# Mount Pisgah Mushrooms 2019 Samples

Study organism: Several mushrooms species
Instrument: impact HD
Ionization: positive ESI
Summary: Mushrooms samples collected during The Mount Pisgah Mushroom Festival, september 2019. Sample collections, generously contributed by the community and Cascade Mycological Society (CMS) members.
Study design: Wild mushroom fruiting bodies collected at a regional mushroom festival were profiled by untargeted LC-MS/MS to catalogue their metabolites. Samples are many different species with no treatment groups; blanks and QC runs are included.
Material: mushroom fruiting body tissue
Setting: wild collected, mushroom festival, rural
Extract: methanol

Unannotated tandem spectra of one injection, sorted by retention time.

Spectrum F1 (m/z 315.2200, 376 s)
TOP, 70-100%	315.220
MID, 10-30%	93.041,107.057,117.043,119.057,121.077,131.061,143.062,147.091,149.035,149.108,157.077,185.112,199.129
LOW, 0-10%	159.093,163.051,173.073,191.088

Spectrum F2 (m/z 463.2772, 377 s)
TOP, 70-100%	463.276
HIGH, 30-70%	355.215
LOW, 0-10%	131.021,356.218,357.221,373.226

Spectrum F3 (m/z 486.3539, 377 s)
TOP, 70-100%	315.220
HIGH, 30-70%	149.109
MID, 10-30%	107.058,109.037,150.112,173.074,191.087,219.191,245.138,316.223
LOW, 0-10%	121.074,125.105,145.077,147.093,159.092,192.090,227.126,231.119

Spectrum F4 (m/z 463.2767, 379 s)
TOP, 70-100%	463.279
HIGH, 30-70%	355.213
MID, 10-30%	356.221,461.298
LOW, 0-10%	107.057,109.074,157.073,182.035,184.864,184.962,214.113,223.044,357.230,373.225,403.300,448.296,461.258,461.356

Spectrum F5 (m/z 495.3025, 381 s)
TOP, 70-100%	495.304
MID, 10-30%	355.214
LOW, 0-10%	163.052,337.260,356.218,357.219,373.226,463.277,493.254,493.327

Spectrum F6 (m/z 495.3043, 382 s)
TOP, 70-100%	495.304
MID, 10-30%	355.214
LOW, 0-10%	154.989,163.053,337.266,356.219,357.219,373.229,463.277,493.326

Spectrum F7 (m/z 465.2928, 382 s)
TOP, 70-100%	465.292
HIGH, 30-70%	357.231
LOW, 0-10%	131.024,355.217,358.235,359.234,375.247,463.280

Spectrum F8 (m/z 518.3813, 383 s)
TOP, 70-100%	315.220
HIGH, 30-70%	149.109
MID, 10-30%	184.054,191.085,219.193,316.225
LOW, 0-10%	107.058,113.069,135.091,147.094,163.126,173.075,185.113,215.125,227.127,231.119,245.139,317.233

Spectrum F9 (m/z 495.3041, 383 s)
TOP, 70-100%	495.305
HIGH, 30-70%	355.215
LOW, 0-10%	163.050,337.262,356.218,357.221,373.226,451.310,463.275,493.321

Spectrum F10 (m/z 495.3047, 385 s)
TOP, 70-100%	495.304
HIGH, 30-70%	355.215
MID, 10-30%	356.218
LOW, 0-10%	163.050,357.223,373.226

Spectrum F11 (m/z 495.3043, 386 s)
TOP, 70-100%	495.304
HIGH, 30-70%	355.213
MID, 10-30%	356.216,357.226
LOW, 0-10%	123.094,125.070,133.075,154.990,184.960,337.264,345.236,358.244,457.223,463.280,493.314

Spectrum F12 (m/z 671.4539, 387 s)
TOP, 70-100%	289.128
HIGH, 30-70%	291.142
MID, 10-30%	191.085,261.131,275.113,290.132,669.464
LOW, 0-10%	180.091,192.087,263.147,292.144,301.250,329.287,347.210,349.226,375.243,485.283,503.323

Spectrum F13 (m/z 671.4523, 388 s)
TOP, 70-100%	289.127
HIGH, 30-70%	275.110,291.142
MID, 10-30%	189.067,191.086,261.131,290.127,317.197,347.209,575.498,669.462
LOW, 0-10%	231.120,262.131,277.125,292.147,301.252,335.208,346.200

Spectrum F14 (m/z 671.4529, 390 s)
TOP, 70-100%	289.127
HIGH, 30-70%	275.110,291.143,669.450
MID, 10-30%	261.132,290.132,292.149,347.209,669.943
LOW, 0-10%	180.091,191.080,276.115,317.196,329.285,348.214,349.225,575.498,587.397

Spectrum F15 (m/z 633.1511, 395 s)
TOP, 70-100%	633.151
LOW, 0-10%	81.038,205.048,223.044,225.050,277.201,285.995,301.047,337.269,341.199,351.237,355.061,356.063,357.059,358.060,613.479,630.429,631.458

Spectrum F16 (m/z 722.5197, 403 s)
TOP, 70-100%	722.520
MID, 10-30%	621.484
LOW, 0-10%	109.075,120.939,123.088,163.124,184.050,263.221,437.187,439.219,457.231,599.501,600.506,622.490,623.493,639.500,719.472,720.472

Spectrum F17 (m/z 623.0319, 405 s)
TOP, 70-100%	540.003,623.032
HIGH, 30-70%	477.985
MID, 10-30%	393.962,455.984,475.986,558.014
LOW, 0-10%	289.928,331.942,351.951,413.971,415.967,457.977,541.008

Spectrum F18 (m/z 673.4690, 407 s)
TOP, 70-100%	307.139
HIGH, 30-70%	261.132,673.465
MID, 10-30%	233.133,289.127,308.146,363.205,671.476
LOW, 0-10%	262.137,275.151,301.253,332.220,333.229,347.205,364.210,365.217,576.498,670.469

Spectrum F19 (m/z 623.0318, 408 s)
TOP, 70-100%	540.004,623.032
HIGH, 30-70%	477.984
MID, 10-30%	393.961,413.971,415.963,455.983,475.987,558.016
LOW, 0-10%	289.936,331.941,351.951,457.978,541.008

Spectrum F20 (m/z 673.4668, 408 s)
TOP, 70-100%	307.141
HIGH, 30-70%	261.130
MID, 10-30%	289.132,308.142,333.228,365.219,575.505,670.467,671.482,673.471
LOW, 0-10%	207.080,233.132,262.135,331.216,338.333,339.334,347.209,363.202

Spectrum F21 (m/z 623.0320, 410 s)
TOP, 70-100%	540.002,623.031
HIGH, 30-70%	477.985
MID, 10-30%	331.942,393.964,413.970,415.965,455.982,475.989,541.007,558.013
LOW, 0-10%	248.967,289.932,351.952,353.944,373.955,457.975

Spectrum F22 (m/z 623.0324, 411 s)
TOP, 70-100%	540.004,623.031
HIGH, 30-70%	477.985
MID, 10-30%	331.943,393.962,413.970,415.964,455.982,475.989,558.013
LOW, 0-10%	289.930,291.927,351.948,353.943,541.006

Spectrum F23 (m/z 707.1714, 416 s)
TOP, 70-100%	707.171
LOW, 0-10%	135.090,151.090,184.959,277.200,281.039,337.259,355.062,356.060,357.054,360.016,361.016,373.077,437.184,607.392,611.471,663.469,705.489

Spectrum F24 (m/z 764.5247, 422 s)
TOP, 70-100%	163.986,764.524
HIGH, 30-70%	575.506,601.518,623.500,721.483,761.499
MID, 10-30%	120.940,439.215,576.505,602.524,624.506,722.483,761.612,762.510,762.614
LOW, 0-10%	95.055,167.955

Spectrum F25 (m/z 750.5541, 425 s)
TOP, 70-100%	750.553
LOW, 0-10%	320.246

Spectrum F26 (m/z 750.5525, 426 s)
TOP, 70-100%	750.553
LOW, 0-10%	496.322

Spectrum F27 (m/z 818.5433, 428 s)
TOP, 70-100%	750.554
HIGH, 30-70%	751.555,816.069
MID, 10-30%	276.254,575.500,752.562,760.487,815.568,816.564
LOW, 0-10%	205.049,339.242,343.150,365.093,530.500,531.493,532.500,576.505,816.618

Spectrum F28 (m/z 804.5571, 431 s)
TOP, 70-100%	146.958,621.487,804.557
HIGH, 30-70%	599.504,622.487,745.481,746.484
MID, 10-30%	86.067,600.505,623.490
LOW, 0-10%	81.038,123.092,164.971,184.053,207.982,465.236,601.513,747.484

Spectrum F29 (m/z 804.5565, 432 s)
TOP, 70-100%	146.958,621.484,745.482,804.557
HIGH, 30-70%	599.505,622.487,746.485
MID, 10-30%	86.065,600.503,623.494
LOW, 0-10%	147.961,164.971,184.054,207.979,465.232,502.323,601.518,747.489

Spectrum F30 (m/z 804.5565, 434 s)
TOP, 70-100%	146.958,621.487,745.482,804.556
HIGH, 30-70%	599.502,622.488,746.482
MID, 10-30%	86.066,600.505
LOW, 0-10%	161.110,164.969,184.053,263.218,439.214,465.232,502.329,623.495,747.496

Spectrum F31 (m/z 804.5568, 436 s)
TOP, 70-100%	146.958,621.486,745.480,804.555
HIGH, 30-70%	622.490,746.485
MID, 10-30%	86.066,599.502,600.506,747.490
LOW, 0-10%	123.091,147.963,164.969,184.054,263.225,465.235,524.310,623.488

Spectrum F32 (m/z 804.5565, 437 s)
TOP, 70-100%	146.958,621.485,804.556
HIGH, 30-70%	622.489,745.481
MID, 10-30%	86.066,599.503,600.509,746.483
LOW, 0-10%	95.056,137.107,147.961,164.969,263.224,465.238,601.508,623.496,747.493

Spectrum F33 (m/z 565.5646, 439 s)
TOP, 70-100%	282.266,310.299
MID, 10-30%	281.280,283.268,299.293,309.315,311.302,327.326
LOW, 0-10%	300.294,312.311,328.329,563.378,565.567

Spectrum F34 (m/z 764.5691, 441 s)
TOP, 70-100%	764.567
HIGH, 30-70%	163.986,761.616
MID, 10-30%	120.937,184.051,499.375,601.514,621.484,623.498,719.459,721.481,760.611,761.492,762.504,762.564,762.608
LOW, 0-10%	498.371,624.510

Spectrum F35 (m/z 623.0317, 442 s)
TOP, 70-100%	540.004,623.031
HIGH, 30-70%	477.983
MID, 10-30%	393.959,415.967,455.981,475.990,541.007,558.017
LOW, 0-10%	274.923,282.265,289.927,310.299,327.325,331.943,353.945,413.970,457.975

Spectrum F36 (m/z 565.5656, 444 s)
TOP, 70-100%	282.265,310.298
MID, 10-30%	281.281,283.270,299.293,309.315,311.300,327.326
LOW, 0-10%	284.278,300.296,312.304,328.324,565.563

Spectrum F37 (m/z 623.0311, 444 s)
TOP, 70-100%	540.004,623.032
HIGH, 30-70%	477.982,558.014
MID, 10-30%	393.963,415.963,455.981,475.992,541.008
LOW, 0-10%	282.266,289.931,310.296,329.950,331.943,351.948,413.970,457.982,559.011

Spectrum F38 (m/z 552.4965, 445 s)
TOP, 70-100%	262.238
MID, 10-30%	245.211,263.241,272.243,276.254,280.251,313.169,550.626
LOW, 0-10%	96.053,121.074,133.077,147.094,273.248,281.254,338.294,368.307,516.472,534.490

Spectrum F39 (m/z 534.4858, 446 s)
TOP, 70-100%	262.238
MID, 10-30%	104.973,263.240,272.246,282.268,365.094
LOW, 0-10%	105.043,108.054,119.061,245.211,254.233,276.255,277.256,280.249,299.291,368.308,531.385,532.390

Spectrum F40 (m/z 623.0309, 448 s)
TOP, 70-100%	540.003,623.031
HIGH, 30-70%	477.985,558.013
MID, 10-30%	331.943,393.966,413.972,455.983,475.989
LOW, 0-10%	269.923,287.938,329.949,333.935,351.949,353.944,415.969,478.971,541.010

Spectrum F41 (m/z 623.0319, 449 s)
TOP, 70-100%	540.004,623.032
HIGH, 30-70%	477.985,558.014
MID, 10-30%	393.963,413.972,415.962,455.981,475.988
LOW, 0-10%	331.939,351.952,353.946,541.005,621.406

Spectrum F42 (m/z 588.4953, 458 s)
TOP, 70-100%	588.494
LOW, 0-10%	104.965,241.011,242.828,459.315,585.539

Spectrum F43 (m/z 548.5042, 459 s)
TOP, 70-100%	276.255
HIGH, 30-70%	277.256
MID, 10-30%	272.246,294.265
LOW, 0-10%	105.043,108.052,119.057,121.077,135.091,147.094,241.016,259.228,273.248,295.262,368.304,530.483,545.404,546.415

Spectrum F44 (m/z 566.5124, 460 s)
TOP, 70-100%	276.255
MID, 10-30%	259.227,272.244,277.258,294.265
LOW, 0-10%	96.052,133.076,147.094,247.225,264.254,273.247,282.265,295.269,310.297,338.294,368.305,530.489,548.499

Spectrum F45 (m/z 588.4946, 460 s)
TOP, 70-100%	588.495
LOW, 0-10%	122.069,184.961,192.991,205.049,255.104,289.122,365.097,585.482

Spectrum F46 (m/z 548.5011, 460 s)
TOP, 70-100%	276.256
MID, 10-30%	272.244,277.257,294.264
LOW, 0-10%	93.037,96.053,108.053,133.075,147.094,219.192,247.224,259.228,260.230,273.246,278.244,368.308,530.484,545.418

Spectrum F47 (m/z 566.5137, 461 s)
TOP, 70-100%	276.256
HIGH, 30-70%	277.257,282.267,310.298
MID, 10-30%	294.265,311.304,327.323
LOW, 0-10%	86.067,91.023,119.058,133.075,259.231,272.242,281.283,295.266,299.292,309.313,530.494

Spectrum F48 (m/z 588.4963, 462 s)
TOP, 70-100%	588.496
MID, 10-30%	176.045
LOW, 0-10%	191.009,291.149,310.297

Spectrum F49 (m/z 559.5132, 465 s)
TOP, 70-100%	559.515
MID, 10-30%	557.436
LOW, 0-10%	80.916,105.039,124.015,184.959,205.050,222.993,235.116,254.879,557.260,557.494

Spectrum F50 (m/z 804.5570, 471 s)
TOP, 70-100%	146.958,621.486,804.556
HIGH, 30-70%	599.505,622.488,745.481,746.484
MID, 10-30%	86.066,600.511
LOW, 0-10%	147.960,164.972,241.014,263.223,465.232,502.327,623.487,747.486,801.557

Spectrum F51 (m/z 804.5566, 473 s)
TOP, 70-100%	146.958,804.556
HIGH, 30-70%	621.484,622.488,745.482
MID, 10-30%	599.503,600.505,746.489,747.488
LOW, 0-10%	86.065,95.057,164.973,465.235,502.332,524.310,601.516,623.492,801.560

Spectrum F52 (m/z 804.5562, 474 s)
TOP, 70-100%	146.958,621.489,745.481,804.554
HIGH, 30-70%	622.488
MID, 10-30%	599.502,600.506,623.492,746.481
LOW, 0-10%	81.039,86.066,137.106,164.974,263.228,465.235,466.234,502.325,747.487

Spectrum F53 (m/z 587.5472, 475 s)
TOP, 70-100%	587.547
LOW, 0-10%	162.026,177.089,181.063,184.961,205.044,241.016,248.082,340.059,585.475

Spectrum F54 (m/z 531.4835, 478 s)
TOP, 70-100%	531.484
LOW, 0-10%	104.974,107.938,123.013,162.029,176.044,177.051,184.959,192.989,242.918,276.256,365.096,529.381,529.462

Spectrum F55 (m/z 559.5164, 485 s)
TOP, 70-100%	559.518
LOW, 0-10%	123.017,162.030,176.042,184.957,192.990,205.047,241.007,242.927,557.442,557.507

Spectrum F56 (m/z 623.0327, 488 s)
TOP, 70-100%	623.032
HIGH, 30-70%	477.986,540.004
MID, 10-30%	393.962,475.992,558.014
LOW, 0-10%	175.012,184.959,289.941,331.944,351.946,413.969,455.978,520.008,541.010,619.440,621.372,621.410

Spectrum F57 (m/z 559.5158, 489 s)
TOP, 70-100%	559.514
LOW, 0-10%	101.041,176.040,177.065,184.959,197.054,241.014,248.069,339.181,411.188,557.422

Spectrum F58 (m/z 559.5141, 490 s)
TOP, 70-100%	559.514
MID, 10-30%	184.962
LOW, 0-10%	123.019,133.992,176.044,200.957,249.090,365.089,557.445,557.487

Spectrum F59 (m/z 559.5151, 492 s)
TOP, 70-100%	559.517
LOW, 0-10%	133.061,133.997,162.028,176.007,176.043,184.960,197.057,223.115,226.959,241.016,324.024,346.966,365.100,474.999,503.305,557.428,557.501

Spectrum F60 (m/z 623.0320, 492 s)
TOP, 70-100%	540.005,623.032
HIGH, 30-70%	477.987,558.012
MID, 10-30%	176.045,331.943,351.948,393.961,415.960,455.986,457.969,475.991,621.413
LOW, 0-10%	125.968,332.922,373.957,413.965,541.007

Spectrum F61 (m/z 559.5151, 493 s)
TOP, 70-100%	559.516
MID, 10-30%	557.442
LOW, 0-10%	158.940,176.046,181.063,184.960,192.991,195.080,235.037,307.102,357.163,365.097

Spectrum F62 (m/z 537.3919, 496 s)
TOP, 70-100%	537.391
MID, 10-30%	184.958,282.266
LOW, 0-10%	86.064,123.014,146.977,158.942,162.026,176.046,192.992,200.957,267.102,299.293,318.780,333.004,341.196,499.281,535.288

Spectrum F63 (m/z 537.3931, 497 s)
TOP, 70-100%	537.391
MID, 10-30%	184.959,282.265
LOW, 0-10%	123.015,133.992,162.028,176.043,184.867,192.990,256.250,281.290,283.266,311.288,341.198,343.206,357.187,365.093,499.263

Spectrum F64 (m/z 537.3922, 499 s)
TOP, 70-100%	537.393
MID, 10-30%	282.265
LOW, 0-10%	150.974,162.026,176.044,181.060,184.959,192.988,200.955,205.049,206.020,256.250,262.238,281.279,283.267,311.133,462.208,534.313

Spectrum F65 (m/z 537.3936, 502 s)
TOP, 70-100%	537.391
MID, 10-30%	282.267
LOW, 0-10%	123.014,133.992,137.032,176.045,184.960,198.952,241.011,242.921,253.024,256.252,283.270,299.296,300.293,346.955,369.196,535.357

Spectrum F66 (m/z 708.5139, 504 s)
TOP, 70-100%	495.260,551.331,607.392,663.455
HIGH, 30-70%	552.335,608.391,664.458
MID, 10-30%	439.197,496.268,553.342,665.454,705.513
LOW, 0-10%	176.043,184.957,346.963,437.185,440.201,609.401

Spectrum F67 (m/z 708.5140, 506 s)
TOP, 70-100%	495.261,551.326,607.391,663.455
HIGH, 30-70%	552.328,608.393,664.459
MID, 10-30%	496.264
LOW, 0-10%	158.942,162.026,176.042,184.958,439.195,497.278,553.331,609.395,665.465,708.506

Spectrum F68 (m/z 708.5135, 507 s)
TOP, 70-100%	495.260,551.327,607.392
HIGH, 30-70%	608.394,663.454
MID, 10-30%	439.199,496.266,552.331,609.397,664.456,665.458
LOW, 0-10%	176.046,184.960,241.017,440.202,497.269,553.328,554.336

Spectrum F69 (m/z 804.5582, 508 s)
TOP, 70-100%	146.957,621.484,804.556
HIGH, 30-70%	622.489,745.483,746.483
MID, 10-30%	599.496,600.506,685.437
LOW, 0-10%	86.066,164.971,184.959,346.961,465.228,747.491,759.397,801.594,802.603

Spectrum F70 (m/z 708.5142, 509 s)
TOP, 70-100%	495.262,551.327,607.390,663.454
HIGH, 30-70%	552.330,608.395,664.459
MID, 10-30%	496.265
LOW, 0-10%	176.044,439.199,440.198,497.266,553.332,609.401,665.458,708.513

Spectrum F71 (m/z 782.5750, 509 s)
TOP, 70-100%	184.053
MID, 10-30%	105.043,122.070,551.328
LOW, 0-10%	124.061,124.974,185.055,186.057,495.268,552.331,607.391,608.398,663.450,664.458,782.572

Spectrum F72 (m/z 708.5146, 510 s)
TOP, 70-100%	495.263,551.327,607.391,663.456
HIGH, 30-70%	496.265,552.331,608.394,664.458
MID, 10-30%	439.197
LOW, 0-10%	383.132,440.200,497.269,553.338,609.400,665.460,708.513

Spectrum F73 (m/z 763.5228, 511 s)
TOP, 70-100%	101.042
MID, 10-30%	498.377,760.605,761.613
LOW, 0-10%	97.045,102.045,102.102,104.078,134.980,223.077,235.037,236.138,242.922,499.387,607.394,721.505,760.490,761.475

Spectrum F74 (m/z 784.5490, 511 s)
TOP, 70-100%	184.053
MID, 10-30%	105.041,122.071,124.061
LOW, 0-10%	123.070,124.974,185.056,495.262,551.326,552.332,607.390,608.397,663.454,664.463,782.576
